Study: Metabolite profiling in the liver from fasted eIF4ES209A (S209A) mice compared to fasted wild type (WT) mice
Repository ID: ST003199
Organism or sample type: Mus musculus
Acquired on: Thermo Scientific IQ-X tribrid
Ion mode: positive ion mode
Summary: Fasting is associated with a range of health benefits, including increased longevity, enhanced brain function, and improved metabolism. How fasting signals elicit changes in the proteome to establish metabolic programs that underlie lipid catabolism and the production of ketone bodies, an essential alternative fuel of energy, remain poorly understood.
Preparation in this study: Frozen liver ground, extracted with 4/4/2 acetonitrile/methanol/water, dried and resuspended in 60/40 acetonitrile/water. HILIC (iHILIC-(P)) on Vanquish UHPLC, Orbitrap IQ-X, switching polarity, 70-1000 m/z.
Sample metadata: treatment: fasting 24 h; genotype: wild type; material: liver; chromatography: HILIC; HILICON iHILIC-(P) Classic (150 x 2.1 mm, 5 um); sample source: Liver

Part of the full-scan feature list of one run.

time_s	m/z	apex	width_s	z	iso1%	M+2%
129	820.584	4.3e4	18	-	-	-
129	366.211	3.3e4	17	-	-	-
129	194.997	3.0e4	18	-	-	-
130	132.102	3.8e5	9	-	-	-
130	216.123	3.5e5	7	1	12	-
130	353.220	2.9e5	7	-	-	-
130	549.321	2.4e5	6	-	-	-
130	90.055	2.3e5	7	-	-	-
130	365.192	2.3e5	4	-	-	-
130	281.150	2.1e5	6	-	-	-
130	302.233	2.1e5	4	-	-	-
130	198.112	2.0e5	7	-	-	-
130	267.145	2.0e5	6	-	-	-
130	275.106	1.9e5	9	-	-	-
130	312.217	1.8e5	4	-	-	-
130	432.384	1.7e5	7	1	31	-
130	190.050	1.7e5	4	-	-	-
130	169.134	1.7e5	10	-	-	-
130	294.155	1.7e5	4	-	-	-
130	242.284	1.6e5	8	-	-	-
130	147.055	1.6e5	8	-	-	-
130	190.090	1.5e5	6	-	-	-
130	127.087	1.4e5	8	-	-	-
130	206.085	1.4e5	6	-	-	-
130	100.076	1.2e5	18	-	-	-
130	588.366	1.2e5	6	-	-	-
130	326.208	1.1e5	8	-	-	-
130	308.091	1.1e5	9	-	-	-
130	602.390	1.0e5	6	-	-	-
130	242.139	9.9e4	6	-	-	-
130	267.134	9.7e4	13	-	-	-
130	232.100	9.6e4	6	-	-	-
130	532.294	9.5e4	12	-	-	-
130	174.112	8.6e4	9	-	-	-
130	231.134	8.3e4	10	-	-	-
130	188.074	7.3e4	4	-	-	-
130	548.318	6.9e4	4	-	-	-
130	244.154	6.6e4	12	-	-	-
130	260.149	6.4e4	8	-	-	-
130	138.055	5.2e4	6	-	-	-
